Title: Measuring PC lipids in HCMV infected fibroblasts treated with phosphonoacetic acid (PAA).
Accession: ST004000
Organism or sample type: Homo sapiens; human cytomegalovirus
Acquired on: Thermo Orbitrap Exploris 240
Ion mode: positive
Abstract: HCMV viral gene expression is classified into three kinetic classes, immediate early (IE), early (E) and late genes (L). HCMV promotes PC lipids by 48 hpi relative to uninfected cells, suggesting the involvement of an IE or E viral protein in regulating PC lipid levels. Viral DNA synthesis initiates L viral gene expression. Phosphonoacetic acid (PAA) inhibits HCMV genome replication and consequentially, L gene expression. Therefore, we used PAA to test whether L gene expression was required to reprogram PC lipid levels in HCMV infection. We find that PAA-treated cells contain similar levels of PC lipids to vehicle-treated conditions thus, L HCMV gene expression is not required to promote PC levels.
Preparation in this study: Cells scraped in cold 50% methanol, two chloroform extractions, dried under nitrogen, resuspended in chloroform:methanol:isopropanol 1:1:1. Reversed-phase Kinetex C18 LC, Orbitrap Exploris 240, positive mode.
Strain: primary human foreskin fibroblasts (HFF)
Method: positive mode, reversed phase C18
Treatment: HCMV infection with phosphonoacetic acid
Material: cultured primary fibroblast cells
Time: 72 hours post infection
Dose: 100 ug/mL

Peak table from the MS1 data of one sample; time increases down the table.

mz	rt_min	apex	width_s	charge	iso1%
850.5722	7.96	4.4e5	15	-	-
1564.1298	7.96	3.7e5	7	-	-
856.6530	7.96	3.2e5	14	-	-
1588.1452	7.96	2.7e5	8	-	-
718.5373	7.96	2.4e5	17	-	-
970.5731	7.97	5.4e5	11	-	-
490.3888	7.97	2.2e5	24	-	-
873.7052	7.99	2.3e5	9	-	-
849.6244	8.01	4.9e5	8	-	-
904.5605	8.01	2.1e5	6	-	-
592.4573	8.01	1.9e5	13	-	-
806.5671	8.02	6.2e5	7	1	59
850.6317	8.02	5.4e5	13	1	43
875.7210	8.02	3.6e5	5	-	-
785.6245	8.02	3.2e5	20	-	-
214.2164	8.02	2.7e5	10	-	-
734.6045	8.04	8.2e5	12	1	47
832.6543	8.04	7.9e5	10	-	-
804.5904	8.04	5.0e5	9	-	-
210.2047	8.04	1.8e5	14	-	-
948.5796	8.05	5.2e5	9	-	-
831.6947	8.05	4.5e5	6	-	-
339.3451	8.05	4.4e5	8	-	-
1600.2197	8.05	2.6e5	9	-	-
851.5758	8.05	2.4e5	15	-	-
568.5660	8.07	6.9e5	4	-	-
626.5713	8.07	6.0e5	7	-	-
668.6187	8.07	5.9e5	7	1	37
811.1006	8.07	5.2e5	10	1	42
798.5389	8.07	5.1e5	11	-	-
800.1079	8.07	4.8e5	10	-	-
1598.2087	8.07	4.6e5	4	-	-
640.5868	8.07	4.2e5	7	-	-
1564.1643	8.07	3.3e5	4	-	-
760.2214	8.07	3.0e5	22	-	-
868.5558	8.07	2.7e5	9	-	-
495.4133	8.07	2.0e5	5	-	-
504.3083	8.09	5.0e5	5	-	-
773.6527	8.09	4.9e5	13	1	67
962.5466	8.09	4.6e5	14	-	-
